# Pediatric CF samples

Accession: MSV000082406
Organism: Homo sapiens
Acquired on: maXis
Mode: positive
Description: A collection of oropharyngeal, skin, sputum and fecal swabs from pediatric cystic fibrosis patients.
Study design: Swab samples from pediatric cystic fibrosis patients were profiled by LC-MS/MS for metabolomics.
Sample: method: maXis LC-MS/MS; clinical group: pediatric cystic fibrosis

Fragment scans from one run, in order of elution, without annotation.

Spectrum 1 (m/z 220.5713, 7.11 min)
strong (>30%): 105.032 197.012 215.021
medium (5-30%): 77.037 106.037 160.990 179.001 180.002 202.016 216.027
weak (<5%): 129.006 135.068 147.976 165.993 182.993 198.013 199.035 214.991 216.141

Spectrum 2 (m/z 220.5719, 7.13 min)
strong (>30%): 105.033 197.012 215.021
medium (5-30%): 77.039 160.990 179.001 180.010 184.000 199.045 202.013
weak (<5%): 84.961 106.045 106.978 109.028 117.002 119.088 133.973 143.000 148.984 149.011 163.079 169.996 183.039 199.017 203.024 216.033 217.023 219.009

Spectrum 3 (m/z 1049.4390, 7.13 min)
strong (>30%): 707.291 708.294
medium (5-30%): 709.292 710.295 725.302 726.301
weak (<5%): 365.131 707.377 727.309

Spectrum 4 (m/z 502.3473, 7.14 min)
strong (>30%): 133.083 163.074 209.117 291.228 354.135 487.159 488.161
medium (5-30%): 105.037 106.035 121.063 164.082 165.090 166.097 177.111 237.132 247.200 283.175 293.127 311.194 331.214 365.122 383.125 433.228 474.310 488.243 489.107 489.163 500.337

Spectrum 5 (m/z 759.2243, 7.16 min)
strong (>30%): 399.112 435.086
medium (5-30%): 163.076 184.073 381.105 400.116 417.077 418.081 419.074 436.092 437.085 438.089 756.453 756.956
weak (<5%): 105.034 133.085 215.025 241.215 365.140 386.138 411.128 413.128 414.121 415.281 439.089 463.089 481.097 757.465

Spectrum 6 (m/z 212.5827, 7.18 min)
strong (>30%): 105.033 199.044
medium (5-30%): 77.043 137.048 149.058 163.020 173.013 181.035 182.038 200.048 201.041 203.054
weak (<5%): 78.042 103.020 133.076 135.016 139.028 145.012 147.011 150.091 151.072 163.075 168.027 174.017 178.998 203.083 209.030 209.064

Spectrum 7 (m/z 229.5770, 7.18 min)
strong (>30%): 105.034 197.011 215.021
medium (5-30%): 147.982 160.989 178.999 202.011 216.026
weak (<5%): 77.040 97.066 106.037 146.975 180.001 183.999 189.112 198.013 206.941

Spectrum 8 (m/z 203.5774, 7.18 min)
strong (>30%): 105.033 199.044
medium (5-30%): 77.041 84.957 97.014 102.027 105.069 160.963 163.024 181.042 199.097 200.044 201.042 201.068

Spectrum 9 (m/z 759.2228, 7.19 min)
strong (>30%): 399.110 435.086 437.080
medium (5-30%): 123.078 163.071 184.071 365.130 381.098 413.127 417.075 417.226 418.220 419.074 436.091 463.087 483.369 756.452 756.959 757.459
weak (<5%): 221.136 227.129 319.053 412.125 415.146 418.078 464.094 481.092 585.860

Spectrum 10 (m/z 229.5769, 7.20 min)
strong (>30%): 105.034 197.012 215.022
medium (5-30%): 160.990 179.000 198.013 202.015 216.026
weak (<5%): 77.038 81.071 107.047 113.019 124.121 137.095 147.102 148.073 162.000 163.073 165.994 173.049 179.104 183.999 197.067 199.033 205.104 211.025 215.086 221.042

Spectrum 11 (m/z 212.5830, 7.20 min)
strong (>30%): 105.032 199.043
medium (5-30%): 77.042 147.983 149.057 163.024 163.059 173.099 181.038 200.048 201.041 203.052 207.013
weak (<5%): 83.019 105.096 119.037 133.097 154.929 164.032 174.026 178.053 182.007 182.033 186.034 190.193 192.003 195.066 204.056

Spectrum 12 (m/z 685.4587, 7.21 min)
strong (>30%): 133.084 177.111 341.262 343.220 365.134 366.139 683.427
medium (5-30%): 89.061 210.115 221.139 222.140 235.136 255.152 261.218 298.173 305.250 338.108 339.111 344.218 345.168 362.122 367.139 427.105 671.482 682.357 683.344 683.898 685.456

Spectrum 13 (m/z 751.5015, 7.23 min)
strong (>30%): 409.161 751.513
medium (5-30%): 133.089 149.094 175.094 177.113 199.129 221.145 283.173 291.228 305.249 323.260 365.133 410.165 411.132 412.132 495.251 747.562 748.560 749.452 749.500 749.573
weak (<5%): 242.287 265.163 286.167 454.553 497.075 548.326

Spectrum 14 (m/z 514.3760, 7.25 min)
strong (>30%): 133.085 163.074 177.109 362.125
medium (5-30%): 89.061 105.034 159.121 164.080 220.098 221.133 227.122 227.237 283.172 301.106 309.196 327.204 331.185 333.184 339.303 363.178 365.140 390.236 399.113 423.737 495.383 503.133 504.132 505.138

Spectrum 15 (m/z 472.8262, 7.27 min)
strong (>30%): 133.085 163.073 177.112 383.131 471.138
medium (5-30%): 89.064 97.102 105.070 112.117 135.114 149.062 178.116 203.185 233.059 251.193 283.169 317.128 333.708 337.097 345.302 365.118 373.273 414.718 454.379 471.283

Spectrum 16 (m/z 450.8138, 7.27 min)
strong (>30%): 89.062 133.088 177.111 241.216 283.097 337.203
medium (5-30%): 107.082 131.068 131.087 137.002 149.060 181.052 195.092 208.133 239.068 241.114 271.159 276.198 283.173 284.092 308.947 367.327 397.172 407.045 415.072 419.226 449.283

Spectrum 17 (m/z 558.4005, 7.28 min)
strong (>30%): 133.085 163.075 177.112 543.474
medium (5-30%): 89.062 131.071 134.090 149.057 155.099 166.091 193.087 221.136 247.206 305.249 307.260 318.209 327.203 333.188 365.158 369.220 371.243 449.359 450.268 451.231 463.376 525.456 539.417 556.444

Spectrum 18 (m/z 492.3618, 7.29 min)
strong (>30%): 133.085 177.111
medium (5-30%): 83.084 88.048 89.059 134.088 166.087 186.118 209.109 219.120 221.139 222.121 233.176 240.150 283.173 289.157 303.142 309.184 315.287 327.210 378.212 385.247 419.225 435.213 443.292 459.295 460.767 464.693

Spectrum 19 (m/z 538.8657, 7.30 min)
strong (>30%): 133.084 177.111 241.214 261.108
medium (5-30%): 87.044 89.062 146.093 155.100 163.075 175.067 178.114 183.217 221.142 232.127 239.145 241.240 283.170 315.288 333.184 337.210 365.132 377.209 391.163 395.231 472.780 483.301 536.317 537.349

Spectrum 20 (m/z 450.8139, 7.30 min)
strong (>30%): 133.085 177.111 241.215 283.172
medium (5-30%): 79.053 89.062 125.137 127.113 135.079 149.057 165.089 166.096 175.093 207.053 215.029 217.125 233.070 241.248 247.134 265.161 275.196 294.196 316.940 330.138 333.189 377.234 433.219 449.274

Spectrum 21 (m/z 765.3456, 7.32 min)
strong (>30%): 365.135 423.198
medium (5-30%): 366.138 424.201
weak (<5%): 367.138

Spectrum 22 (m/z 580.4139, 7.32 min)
strong (>30%): 133.085 177.110 301.141
medium (5-30%): 89.058 131.070 175.103 178.112 188.104 199.123 241.216 267.160 271.263 283.174 302.149 309.189 327.198 333.188 337.102 353.222 365.137 399.120 451.230 459.236 472.293 483.275 572.887 577.410 577.857

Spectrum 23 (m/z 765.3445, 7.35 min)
strong (>30%): 365.134 423.198
medium (5-30%): 366.137 424.203
weak (<5%): 367.141

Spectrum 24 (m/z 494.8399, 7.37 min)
strong (>30%): 133.085 177.113 221.138 241.213
medium (5-30%): 89.061 95.083 105.033 117.090 131.070 144.076 155.099 166.088 178.116 188.104 199.127 239.150 242.219 265.161 283.172 289.157 309.195 327.200 333.185 377.205 413.280 481.260 493.317

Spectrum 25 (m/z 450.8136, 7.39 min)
strong (>30%): 133.086 149.059 241.220 433.192
medium (5-30%): 89.061 105.033 166.092 175.094 177.108 219.121 221.137 247.091 283.171 289.162 296.193 331.164 347.159 377.214 391.181 399.271 434.190 437.230 449.298

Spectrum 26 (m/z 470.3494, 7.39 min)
strong (>30%): 89.060 133.085 177.112
medium (5-30%): 117.092 131.072 135.104 149.060 168.104 175.101 193.088 221.137 239.147 261.109 263.150 267.047 283.171 289.162 320.260 327.202 331.185 333.188 353.210 377.218 419.225 435.206

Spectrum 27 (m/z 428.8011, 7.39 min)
strong (>30%): 133.087 149.131 177.111 203.103 221.135 283.173 393.350 411.358
medium (5-30%): 89.061 144.075 163.074 193.058 203.139 212.175 213.165 247.133 251.171 324.325 375.206 387.163 393.213 412.364 413.272 419.218

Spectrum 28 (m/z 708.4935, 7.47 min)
strong (>30%): 365.135 708.494
medium (5-30%): 366.138
weak (<5%): 705.474

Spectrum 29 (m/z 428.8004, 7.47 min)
strong (>30%): 89.060 133.086 177.110
medium (5-30%): 80.055 95.083 124.080 163.140 178.115 205.087 217.168 218.097 221.137 239.154 284.185 289.161 309.195 333.191 357.229 365.147 371.213 377.211 406.254 407.782 419.217

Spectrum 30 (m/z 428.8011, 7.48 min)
strong (>30%): 133.085 177.110 333.189
medium (5-30%): 89.060 131.069 210.115 221.135 233.067 252.183 265.165 283.175 289.156 321.127 375.197 377.217 385.264
